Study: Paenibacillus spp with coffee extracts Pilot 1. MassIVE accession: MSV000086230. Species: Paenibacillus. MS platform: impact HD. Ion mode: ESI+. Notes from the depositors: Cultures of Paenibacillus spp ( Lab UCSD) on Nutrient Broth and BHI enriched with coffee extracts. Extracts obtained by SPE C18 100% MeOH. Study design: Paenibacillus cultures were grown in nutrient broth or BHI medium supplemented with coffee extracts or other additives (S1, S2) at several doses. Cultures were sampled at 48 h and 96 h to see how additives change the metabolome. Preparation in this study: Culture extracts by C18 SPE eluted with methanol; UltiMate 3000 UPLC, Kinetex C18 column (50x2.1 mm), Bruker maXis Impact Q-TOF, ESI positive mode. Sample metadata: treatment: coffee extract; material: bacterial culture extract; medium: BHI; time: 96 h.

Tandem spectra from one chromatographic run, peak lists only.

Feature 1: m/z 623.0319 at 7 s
masses: [269.9197, 287.9316, 289.9281, 290.9112, 291.9233, 311.9330, 329.9458, 331.9419, 333.9355, 351.9489, 353.9445, 373.9549, 393.9621, 395.9559, 413.9693, 415.9641, 455.9812, 457.9771, 475.9883, 477.9840, 478.9801, 540.0033, 541.0067, 558.0145, 623.0317]
heights: [4, 4, 6, 5, 5, 4, 4, 12, 4, 8, 4, 4, 21, 4, 15, 14, 18, 7, 22, 39, 4, 100, 10, 34, 97]

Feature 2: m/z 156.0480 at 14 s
masses: [70.0211, 70.9143, 72.8938, 81.0030, 82.0118, 83.0200, 84.0393, 84.9992, 90.9087, 93.0055, 95.0205, 98.9379, 110.0354, 111.0227, 111.0391, 127.0551, 132.9258, 142.9220, 150.9376]
heights: [8, 4, 12, 17, 33, 62, 3, 3, 8, 65, 3, 3, 100, 3, 5, 5, 22, 3, 6]

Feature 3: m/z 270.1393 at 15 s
masses: [86.0197, 98.0222, 110.0355, 114.0203, 120.0470, 123.0216, 141.0350, 142.0386, 148.0457, 152.0280, 164.0901, 165.0747, 166.0778, 170.0405, 182.1033, 183.0874, 184.0901, 210.1012, 211.0854, 212.0885, 236.0819, 253.1112, 270.1390]
heights: [5, 7, 2, 1, 7, 3, 26, 1, 1, 1, 2, 25, 2, 2, 1, 19, 2, 8, 100, 8, 1, 1, 10]

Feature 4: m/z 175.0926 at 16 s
masses: [70.0209, 71.0048, 71.0245, 72.0372, 72.8938, 84.0025, 84.0393, 90.8628, 90.9085, 96.0069, 98.9368, 112.0495, 116.0358, 116.9504, 130.0646, 132.9253, 134.9635, 141.0343, 142.9239, 150.9408, 158.0662, 175.0915]
heights: [100, 3, 7, 7, 4, 3, 12, 2, 3, 3, 11, 4, 6, 7, 20, 6, 4, 2, 2, 7, 3, 3]

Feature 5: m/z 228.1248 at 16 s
masses: [70.0211, 71.0169, 84.0407, 96.0420, 98.0219, 98.9358, 99.0181, 110.0353, 112.0522, 114.0300, 118.0526, 123.0579, 124.0429, 127.0174, 132.9979, 139.9695, 140.0865, 141.0347, 141.0712, 142.0738, 150.0276, 152.0272, 168.0850, 169.0697, 170.0737, 211.0505, 211.0900, 228.1257]
heights: [4, 2, 3, 3, 41, 2, 22, 3, 2, 6, 5, 3, 6, 3, 2, 2, 2, 13, 100, 5, 2, 4, 2, 91, 7, 2, 2, 6]

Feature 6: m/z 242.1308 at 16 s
masses: [68.0060, 70.0216, 84.0404, 86.0202, 98.9378, 110.0352, 112.0396, 114.0209, 116.9520, 127.0540, 134.0635, 134.9645, 137.0395, 141.0354, 142.0376, 151.0943, 155.0514, 157.0667, 169.0338, 170.0422, 171.0438, 179.0930, 185.0681, 197.1040, 207.0899, 225.1024, 226.1040, 242.1303]
heights: [4, 7, 15, 15, 18, 4, 4, 3, 9, 3, 3, 5, 2, 100, 4, 3, 4, 3, 9, 31, 2, 4, 5, 10, 2, 64, 6, 3]

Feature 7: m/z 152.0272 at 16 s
masses: [73.9794, 79.9830, 81.9986, 84.0027, 84.0389, 91.9867, 92.9705, 106.9993, 109.0152, 109.9989, 111.0008, 128.0127, 133.0002, 134.0144, 134.9980, 136.0002, 152.0275]
heights: [1, 4, 4, 1, 1, 1, 4, 7, 3, 52, 2, 14, 1, 8, 100, 5, 26]

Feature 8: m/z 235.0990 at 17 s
masses: [70.0213, 81.0031, 82.0113, 83.0194, 93.0059, 95.0216, 98.0219, 98.9379, 110.0354, 111.0377, 116.9500, 121.0054, 121.0416, 123.0205, 125.0371, 137.0390, 138.0356, 149.0406, 153.0360, 154.0440, 162.0742, 166.0333, 190.0726, 207.1011, 217.0872, 218.0716, 235.0985]
heights: [5, 3, 9, 7, 7, 2, 1, 2, 100, 4, 1, 4, 1, 1, 2, 3, 2, 3, 1, 5, 12, 4, 1, 6, 6, 1, 35]

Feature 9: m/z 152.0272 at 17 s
masses: [60.9655, 70.0224, 79.9832, 81.9989, 82.9832, 92.9697, 97.9973, 106.9986, 109.0156, 109.9991, 111.0023, 128.0126, 134.0134, 134.9980, 136.0016, 152.0272]
heights: [2, 1, 6, 4, 1, 6, 1, 8, 3, 52, 3, 9, 9, 100, 8, 28]

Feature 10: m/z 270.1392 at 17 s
masses: [70.0209, 86.0201, 98.0218, 110.0356, 113.0352, 120.0466, 123.0213, 136.0301, 137.0146, 141.0348, 142.0374, 164.0912, 165.0748, 166.0775, 170.0415, 182.1040, 183.0877, 184.0910, 210.1013, 211.0853, 212.0887, 253.1112, 270.1390]
heights: [1, 4, 5, 3, 1, 6, 3, 3, 3, 23, 1, 2, 22, 2, 2, 1, 15, 1, 7, 100, 8, 1, 10]

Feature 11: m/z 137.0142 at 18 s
masses: [64.9685, 64.9936, 66.9845, 76.9704, 81.9988, 91.0152, 91.9851, 94.0014, 107.0126, 109.0150, 109.9992, 111.0011, 119.0009, 119.9864, 120.0033, 137.0141]
heights: [2, 1, 2, 1, 8, 5, 17, 10, 3, 4, 27, 3, 100, 2, 7, 42]

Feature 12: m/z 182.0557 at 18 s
masses: [64.9936, 76.9964, 91.0149, 92.0183, 94.0026, 94.0248, 95.0104, 96.0132, 98.9373, 103.0171, 105.0077, 107.0126, 109.0292, 110.0326, 117.0236, 118.0301, 119.0148, 120.0192, 123.0103, 124.0132, 136.0439, 137.0476, 147.0134, 165.0260]
heights: [2, 4, 100, 6, 2, 1, 38, 2, 3, 3, 2, 24, 5, 2, 3, 6, 52, 5, 34, 2, 43, 2, 4, 1]

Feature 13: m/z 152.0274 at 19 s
masses: [70.0206, 79.0115, 79.9827, 80.9666, 81.9992, 82.9855, 92.9695, 103.0188, 106.0292, 106.9990, 108.0018, 109.0152, 109.9992, 110.0351, 110.9985, 120.0468, 128.0136, 133.0222, 134.0142, 134.9980, 135.0631, 135.9845, 136.0011, 152.0270]
heights: [1, 3, 4, 1, 3, 1, 4, 1, 5, 9, 1, 5, 59, 2, 2, 1, 12, 1, 8, 100, 1, 6, 8, 28]

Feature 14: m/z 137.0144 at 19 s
masses: [64.9697, 64.9937, 66.9845, 76.9716, 81.9996, 82.9831, 91.0144, 91.9852, 92.0156, 94.0012, 95.0051, 107.0137, 109.0144, 109.9987, 111.0053, 119.0008, 119.9849, 120.0031, 137.0143]
heights: [1, 1, 1, 1, 6, 1, 8, 16, 1, 6, 1, 5, 6, 23, 1, 100, 2, 6, 36]

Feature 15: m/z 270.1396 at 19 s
masses: [70.0222, 83.0190, 86.0202, 86.0555, 93.0052, 98.0227, 109.9990, 110.0354, 111.0395, 114.0196, 119.0004, 120.0470, 123.0221, 136.0295, 137.0143, 138.0166, 141.0351, 142.0381, 148.0563, 165.0401, 165.0744, 166.0756, 183.0876, 193.0737, 210.1017, 211.0854, 212.0882, 270.1393]
heights: [2, 3, 5, 4, 5, 5, 3, 32, 3, 3, 3, 4, 4, 6, 73, 5, 26, 2, 4, 3, 18, 4, 13, 8, 4, 100, 9, 9]

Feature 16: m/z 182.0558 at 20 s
masses: [68.0046, 70.0202, 72.0016, 76.9965, 84.0410, 86.0192, 91.0145, 92.0186, 94.0253, 95.0108, 98.9380, 103.0167, 105.0080, 107.0124, 108.0121, 108.0444, 109.0267, 110.0352, 111.0559, 116.9509, 118.0305, 119.0146, 120.0165, 123.0105, 136.0440, 137.0441, 147.0163, 153.1100]
heights: [3, 2, 3, 4, 4, 11, 100, 7, 6, 30, 8, 4, 2, 15, 2, 2, 5, 7, 3, 4, 7, 32, 5, 22, 33, 3, 3, 3]

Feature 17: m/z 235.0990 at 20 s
masses: [70.0211, 81.0032, 82.0113, 83.0194, 93.0056, 95.0214, 98.0231, 110.0354, 111.0384, 121.0057, 121.0420, 123.0213, 125.0372, 137.0393, 138.0351, 149.0415, 153.0367, 154.0448, 162.0745, 166.0332, 189.0887, 190.0726, 207.1012, 217.0867, 235.0988]
heights: [6, 4, 9, 8, 7, 1, 1, 100, 3, 4, 1, 1, 1, 2, 2, 3, 1, 5, 12, 3, 1, 1, 4, 6, 30]

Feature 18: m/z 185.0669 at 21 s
masses: [68.0041, 70.0210, 82.9479, 83.0201, 84.0406, 86.0206, 96.0432, 98.0219, 98.9382, 100.9711, 109.0414, 110.0364, 115.0188, 116.9522, 118.9819, 119.9853, 120.9736, 125.0382, 136.9997, 137.0396, 138.9896, 139.0563, 141.9860, 154.0463, 155.0495, 157.0691, 183.0665, 185.0685]
heights: [6, 100, 6, 5, 12, 16, 5, 28, 24, 8, 9, 24, 9, 8, 8, 8, 9, 11, 6, 10, 6, 26, 6, 9, 5, 16, 16, 19]

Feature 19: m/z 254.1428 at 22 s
masses: [70.0212, 98.0220, 98.9377, 122.0629, 125.0375, 126.0412, 154.0448, 166.1063, 167.0904, 168.0936, 194.1044, 195.0887, 196.0918, 254.1426]
heights: [4, 11, 2, 4, 23, 1, 3, 2, 35, 2, 7, 100, 8, 6]

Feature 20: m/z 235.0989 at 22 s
masses: [70.0216, 81.0035, 82.0111, 83.0196, 93.0054, 95.0234, 98.9375, 110.0353, 111.0379, 116.9510, 121.0051, 121.0410, 123.0219, 127.0540, 132.9262, 137.0403, 138.0348, 146.0309, 149.0408, 150.9393, 154.0445, 155.0520, 162.0745, 166.0338, 190.0735, 207.1012, 217.0862, 235.0986]
heights: [6, 2, 6, 6, 6, 2, 6, 100, 3, 3, 4, 2, 2, 2, 4, 2, 2, 3, 3, 3, 4, 18, 15, 3, 2, 6, 6, 37]

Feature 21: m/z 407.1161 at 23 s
masses: [98.9374, 99.9404, 109.0393, 116.9511, 127.0531, 134.9650, 136.0438, 152.9774, 155.0531, 190.9984, 192.0415, 193.0042, 195.0868, 201.0472, 211.0168, 229.0285, 247.0404, 253.0313, 254.1420, 260.0800, 265.0530, 271.0432, 272.0473, 273.0470, 276.1264, 289.0554, 290.0575, 383.1140]
heights: [100, 3, 3, 42, 2, 18, 3, 7, 12, 2, 6, 3, 2, 12, 5, 8, 10, 27, 3, 10, 2, 65, 7, 2, 2, 64, 5, 3]

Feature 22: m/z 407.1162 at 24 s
masses: [70.0213, 98.9377, 99.9403, 113.0341, 116.9514, 120.0458, 127.0529, 129.0694, 130.9717, 134.9648, 152.9775, 155.0524, 190.9976, 192.0406, 195.0882, 201.0461, 211.0186, 229.0291, 247.0400, 251.0916, 253.0315, 254.0312, 254.1415, 260.0785, 271.0425, 272.0468, 289.0550, 290.0573]
heights: [3, 100, 5, 3, 40, 4, 2, 2, 3, 21, 7, 8, 4, 2, 5, 6, 5, 5, 9, 2, 24, 2, 4, 6, 55, 5, 60, 9]

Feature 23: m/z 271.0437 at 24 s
masses: [83.0195, 84.0391, 98.0218, 98.9375, 109.0407, 110.0354, 116.9517, 129.0690, 132.9261, 134.9643, 136.0313, 137.0307, 138.0330, 141.0357, 150.9394, 152.9766, 180.9778, 195.0634, 208.9785, 211.0182, 211.0850, 211.1229, 226.9901, 229.0300, 243.0216, 245.0035, 247.0413, 271.0414]
heights: [7, 6, 5, 100, 5, 21, 43, 7, 14, 19, 10, 6, 8, 5, 11, 7, 9, 15, 5, 4, 7, 12, 28, 7, 11, 18, 8, 6]

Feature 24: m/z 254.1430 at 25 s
masses: [70.0214, 97.0377, 98.0219, 99.0275, 110.0356, 111.0383, 122.0627, 125.0375, 126.0409, 152.0771, 154.0448, 166.1060, 167.0904, 168.0937, 169.1061, 193.0722, 194.1046, 195.0887, 196.0923, 197.1036, 254.1430]
heights: [5, 1, 15, 1, 3, 1, 4, 27, 1, 1, 3, 2, 37, 3, 3, 1, 5, 100, 8, 4, 6]

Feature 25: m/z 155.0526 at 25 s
masses: [68.0051, 70.0211, 70.9144, 72.8941, 82.0237, 83.0318, 84.9993, 90.9071, 98.0214, 99.0536, 100.9030, 110.0258, 124.0278, 125.0375, 127.0528, 128.0589, 132.9250, 138.0237, 150.9383, 153.0389, 155.0523]
heights: [4, 100, 3, 20, 46, 6, 11, 5, 10, 10, 4, 7, 3, 5, 45, 7, 14, 4, 10, 7, 69]

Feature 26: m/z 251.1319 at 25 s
masses: [70.0209, 81.0033, 82.0119, 83.0190, 86.0561, 93.0056, 95.0215, 98.0219, 110.0354, 111.0384, 120.0462, 122.0377, 122.0633, 125.0375, 138.0355, 154.0447, 166.0338, 167.0907, 178.1078, 179.1099, 190.1095, 194.1048, 195.0887, 196.0931, 206.1067, 223.1345, 234.1040, 251.1312]
heights: [4, 4, 6, 6, 5, 7, 5, 8, 100, 3, 5, 2, 2, 17, 3, 3, 6, 27, 30, 2, 3, 4, 74, 4, 2, 7, 3, 11]

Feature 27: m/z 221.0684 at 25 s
masses: [70.0211, 84.0400, 86.0550, 98.9373, 110.0353, 111.0175, 116.9516, 120.0495, 130.0320, 132.0113, 134.9648, 136.0480, 144.9792, 146.0310, 151.0611, 152.9768, 171.0498]
heights: [3, 4, 3, 100, 13, 4, 48, 3, 3, 5, 29, 3, 3, 3, 4, 8, 3]

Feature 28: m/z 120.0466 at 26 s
masses: [64.9932, 76.9957, 77.9989, 80.9919, 91.0145, 92.0189, 93.0196, 93.0300, 95.0105, 96.0118, 102.0079, 103.0168, 104.0207, 105.0078, 118.0310, 120.0478]
heights: [7, 61, 8, 8, 85, 22, 5, 5, 24, 8, 17, 100, 32, 26, 22, 21]

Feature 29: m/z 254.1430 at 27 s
masses: [70.0215, 98.0222, 110.0354, 111.0382, 122.0627, 124.0791, 125.0375, 126.0410, 152.0779, 154.0448, 166.1064, 167.0906, 168.0938, 169.1060, 194.1053, 195.0888, 196.0919, 197.1046, 254.1428]
heights: [4, 14, 3, 1, 4, 1, 24, 1, 2, 3, 1, 33, 3, 6, 5, 100, 8, 6, 6]

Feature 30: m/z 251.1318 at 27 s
masses: [70.0212, 81.0025, 82.0119, 83.0192, 86.0568, 93.0057, 95.0218, 98.0219, 98.9380, 110.0353, 111.0380, 120.0468, 121.0056, 122.0629, 125.0372, 148.9831, 166.0337, 166.0592, 167.0906, 178.1078, 179.1113, 190.1088, 194.1047, 195.0887, 196.0929, 223.1341, 234.1052, 251.1312]
heights: [3, 3, 6, 7, 6, 6, 3, 10, 3, 100, 5, 31, 3, 3, 17, 2, 6, 4, 30, 26, 2, 4, 4, 71, 2, 4, 4, 13]

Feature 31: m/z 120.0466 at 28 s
masses: [76.9965, 80.9935, 91.0145, 92.0183, 94.0249, 96.0150, 102.0097, 103.0173, 104.0197, 105.0084, 118.0299, 120.0466]
heights: [35, 3, 41, 10, 3, 4, 9, 100, 17, 10, 9, 10]

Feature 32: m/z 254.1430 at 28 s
masses: [70.0210, 97.0374, 98.0221, 110.0348, 111.0380, 120.0480, 122.0632, 124.0787, 125.0374, 127.0531, 132.9256, 150.9395, 152.0779, 154.0457, 166.1054, 167.0906, 168.0942, 169.1064, 193.0742, 194.1039, 195.0889, 196.0920, 197.1046, 254.1433]
heights: [5, 2, 15, 4, 1, 1, 3, 2, 25, 2, 1, 1, 4, 2, 1, 38, 2, 8, 2, 5, 100, 9, 9, 7]

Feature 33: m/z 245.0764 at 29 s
masses: [70.0213, 84.0035, 97.0376, 98.0217, 103.0173, 104.0188, 107.0125, 120.0464, 121.0501, 125.0376, 126.0402, 131.0179, 153.0368, 153.0733, 154.0446, 166.0582, 169.0704, 181.0715, 182.0745, 183.0745]
heights: [4, 2, 1, 2, 7, 1, 1, 46, 4, 40, 1, 2, 1, 10, 5, 6, 2, 100, 6, 1]

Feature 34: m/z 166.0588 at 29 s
masses: [70.0210, 76.9962, 79.0124, 91.0149, 93.0309, 95.0107, 102.0093, 103.0171, 104.0208, 105.0078, 107.0125, 118.0298, 119.0386, 120.0466, 121.0498]
heights: [1, 7, 6, 13, 8, 3, 3, 100, 8, 3, 1, 2, 3, 88, 7]

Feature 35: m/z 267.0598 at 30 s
masses: [71.9069, 98.0215, 98.9375, 100.0385, 103.0177, 106.9309, 107.0128, 116.9507, 120.0463, 121.0473, 131.0156, 134.9652, 136.0390, 148.9803, 152.9774, 162.9882, 166.0581, 167.0610, 169.0697, 176.0290, 203.0563, 207.0232, 211.0848, 211.1238, 243.0466, 252.0403, 261.0584, 267.0609]
heights: [3, 3, 50, 17, 7, 3, 5, 29, 100, 6, 3, 13, 3, 3, 4, 5, 7, 3, 5, 11, 12, 3, 3, 3, 3, 3, 3, 9]

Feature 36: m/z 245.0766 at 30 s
masses: [70.0211, 84.0035, 84.0397, 98.0213, 98.9366, 102.9309, 103.0174, 107.0112, 109.9898, 110.0357, 118.9845, 120.0463, 125.0378, 126.0413, 153.0731, 154.0453, 154.0759, 166.0584, 169.0696, 181.0718, 182.0750, 183.0744]
heights: [6, 2, 1, 2, 3, 1, 2, 1, 1, 1, 1, 18, 46, 3, 10, 6, 2, 1, 3, 100, 7, 1]

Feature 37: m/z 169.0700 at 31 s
masses: [68.0076, 70.0212, 71.0259, 72.0009, 79.0125, 82.0224, 96.0421, 97.0461, 98.0219, 99.0250, 103.0167, 104.0204, 105.0243, 109.0396, 115.0192, 120.0452, 121.0501, 123.0571, 124.0413, 134.0295, 139.0911, 141.0720, 151.0569, 152.0398, 153.0400, 154.0445, 167.0554, 169.0701]
heights: [3, 100, 6, 27, 3, 3, 31, 6, 51, 2, 9, 15, 4, 3, 2, 5, 11, 5, 4, 5, 4, 13, 2, 5, 2, 4, 5, 36]

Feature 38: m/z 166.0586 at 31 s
masses: [70.0214, 72.0019, 76.9957, 77.9991, 78.9530, 79.0137, 91.0140, 93.0307, 95.0111, 96.0411, 98.0221, 102.0126, 103.0170, 104.0186, 105.0083, 105.0295, 108.0314, 109.0392, 119.0342, 120.0460, 121.0481, 123.0576, 124.0576, 139.0935, 140.9837, 141.0696, 148.0113, 149.0763]
heights: [6, 2, 3, 2, 2, 8, 9, 11, 4, 2, 6, 2, 100, 5, 4, 2, 2, 2, 2, 100, 8, 7, 2, 2, 2, 3, 3, 2]

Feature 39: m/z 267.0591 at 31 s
masses: [70.0222, 81.9856, 86.0553, 91.0145, 98.9371, 100.0373, 107.0109, 110.0346, 116.9506, 120.0473, 123.0605, 132.0674, 134.9633, 143.0886, 146.8896, 148.9808, 152.9798, 154.0423, 162.9899, 166.0573, 166.9967, 261.0579]
heights: [6, 7, 16, 10, 100, 13, 8, 11, 25, 10, 5, 7, 13, 5, 6, 10, 8, 5, 12, 8, 12, 9]

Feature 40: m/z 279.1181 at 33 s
masses: [70.0214, 91.0150, 92.0182, 98.9375, 105.0332, 107.0122, 114.0191, 116.0355, 116.9508, 117.0360, 119.0147, 120.0183, 120.0458, 134.9653, 136.0435, 137.0457, 147.0150, 152.9770, 158.9691, 176.9609, 176.9824, 191.0624, 194.9926, 203.0588, 204.0731, 205.0770, 218.0879, 233.1124]
heights: [6, 26, 3, 56, 3, 2, 2, 23, 22, 4, 27, 3, 3, 10, 100, 6, 2, 5, 3, 3, 6, 4, 4, 2, 3, 4, 4, 4]

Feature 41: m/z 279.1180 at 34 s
masses: [70.0213, 84.0420, 91.0145, 98.9374, 105.0337, 114.0202, 116.0357, 116.9505, 117.0353, 118.0327, 119.0146, 120.0181, 120.0474, 134.9651, 136.0428, 137.0468, 152.9780, 158.9709, 176.9796, 178.0520, 179.0593, 191.0610, 195.0659, 203.0629, 204.0675, 205.0752, 218.0876, 233.1105]
heights: [12, 2, 41, 71, 4, 4, 32, 29, 5, 4, 31, 2, 4, 12, 100, 5, 5, 4, 3, 4, 4, 4, 3, 5, 3, 3, 7, 6]

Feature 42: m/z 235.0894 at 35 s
masses: [70.9130, 84.0400, 91.0150, 98.9379, 103.0166, 107.0131, 110.0351, 114.9106, 116.9518, 119.0142, 120.0464, 129.0345, 132.9260, 133.0013, 134.9651, 136.0434, 137.0440, 142.9222, 148.9420, 149.9335, 150.9387, 151.9417, 152.9773, 162.0656, 176.9606, 194.9764, 217.0878]
heights: [5, 6, 21, 100, 12, 78, 18, 6, 41, 9, 24, 8, 41, 4, 12, 47, 9, 6, 7, 6, 11, 5, 5, 9, 7, 7, 5]

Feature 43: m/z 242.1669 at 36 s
masses: [84.0400, 84.9988, 85.0454, 86.0555, 87.0594, 94.0267, 96.0421, 98.9372, 99.9404, 110.0371, 112.0401, 112.9987, 113.0718, 114.0051, 116.9513, 120.0473, 124.0420, 134.9645, 141.0707, 142.0760, 152.1138, 152.9769, 155.0516, 169.0685, 170.0777, 197.1404, 225.1386, 226.1409]
heights: [40, 27, 4, 23, 3, 4, 11, 100, 7, 3, 24, 19, 32, 5, 59, 12, 5, 17, 60, 5, 58, 6, 3, 5, 13, 36, 61, 7]

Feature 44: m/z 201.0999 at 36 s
masses: [70.0223, 71.9089, 86.0560, 98.9370, 99.9402, 108.0455, 111.0198, 114.0056, 114.0589, 116.9512, 118.9855, 126.0579, 128.0731, 130.0321, 134.9252, 134.9642, 139.9693, 152.9405, 152.9773, 153.0718, 155.0885, 173.1033]
heights: [1, 2, 8, 100, 4, 1, 1, 1, 1, 35, 1, 2, 2, 1, 1, 10, 1, 1, 6, 2, 1, 2]

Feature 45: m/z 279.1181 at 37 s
masses: [84.0387, 91.0146, 98.9374, 105.0328, 116.0346, 116.9519, 117.0349, 117.9563, 119.0149, 120.0462, 134.9643, 136.0411, 137.0493, 139.0200, 152.9779, 155.0599, 158.9666, 167.0535, 176.9814, 178.0516, 179.0597, 191.0628, 194.9933, 203.0637, 204.0711, 205.0793, 218.0881, 233.1111]
heights: [3, 15, 100, 6, 7, 55, 8, 3, 11, 5, 17, 47, 3, 4, 7, 4, 7, 5, 15, 5, 4, 8, 9, 5, 5, 4, 9, 7]

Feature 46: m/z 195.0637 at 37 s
masses: [69.0015, 70.0214, 70.9145, 72.0379, 72.8938, 83.0195, 97.0011, 98.0219, 98.9371, 108.0187, 109.0032, 110.0353, 111.0190, 111.0381, 111.9483, 114.9139, 123.0090, 124.0789, 132.9261, 138.0349, 139.0369, 142.9217, 150.9397, 153.0375, 154.0440, 155.9449, 169.1068, 195.0634]
heights: [2, 5, 3, 2, 6, 9, 1, 3, 2, 1, 4, 30, 2, 1, 2, 2, 17, 4, 13, 100, 5, 3, 11, 3, 7, 2, 2, 25]

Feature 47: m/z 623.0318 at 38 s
masses: [125.9590, 269.9209, 287.9317, 289.9278, 290.9114, 291.9228, 329.9460, 331.9414, 333.9377, 351.9476, 353.9460, 373.9538, 393.9625, 395.9577, 413.9697, 415.9654, 455.9817, 457.9796, 475.9894, 477.9845, 478.9798, 540.0034, 541.0058, 558.0141, 623.0317]
heights: [4, 4, 4, 8, 5, 4, 4, 11, 4, 8, 4, 5, 23, 4, 15, 12, 21, 6, 21, 39, 4, 100, 10, 32, 94]

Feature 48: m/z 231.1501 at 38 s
masses: [69.0284, 70.0206, 71.0266, 84.0036, 86.0559, 115.0148, 124.0551, 125.0362, 127.0569, 132.9264, 169.0706, 181.0701, 213.0829]
heights: [8, 42, 4, 4, 100, 5, 5, 5, 4, 11, 13, 11, 4]

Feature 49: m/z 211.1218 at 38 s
masses: [70.0213, 72.0016, 72.8934, 84.0391, 84.9994, 86.0559, 98.0219, 110.0356, 111.9923, 113.0720, 114.0557, 120.0462, 125.0375, 127.0525, 132.9257, 137.0390, 138.0965, 139.0981, 148.9446, 150.9412, 153.0380, 154.0447, 155.0523, 155.1248, 166.0957, 167.1272, 183.1241, 211.1216]
heights: [74, 19, 7, 8, 9, 20, 54, 14, 9, 12, 21, 6, 7, 10, 9, 7, 80, 9, 8, 8, 19, 100, 7, 13, 7, 8, 38, 68]

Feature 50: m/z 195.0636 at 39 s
masses: [69.0001, 70.0218, 70.9144, 72.8952, 82.0123, 83.0193, 90.9083, 98.0226, 98.9364, 100.0389, 109.0033, 110.0351, 111.0191, 111.0377, 123.0090, 124.0781, 126.0459, 132.9260, 137.0371, 138.0346, 139.0366, 142.9246, 150.9397, 153.0346, 154.0438, 155.9453, 169.1069, 195.0638]
heights: [2, 6, 4, 3, 1, 8, 1, 4, 2, 1, 5, 25, 2, 1, 17, 4, 2, 7, 1, 100, 6, 3, 12, 2, 6, 1, 1, 20]

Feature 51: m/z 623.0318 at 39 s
masses: [125.9585, 269.9204, 287.9324, 289.9277, 290.9130, 291.9227, 329.9464, 331.9424, 333.9382, 351.9486, 352.9324, 353.9448, 373.9544, 393.9620, 395.9587, 413.9695, 415.9643, 455.9803, 457.9771, 475.9882, 477.9839, 478.9806, 540.0037, 541.0058, 558.0150, 559.0170, 623.0316]
heights: [4, 4, 5, 7, 5, 4, 4, 12, 4, 9, 4, 4, 5, 24, 4, 14, 13, 20, 6, 24, 35, 4, 100, 9, 31, 3, 92]
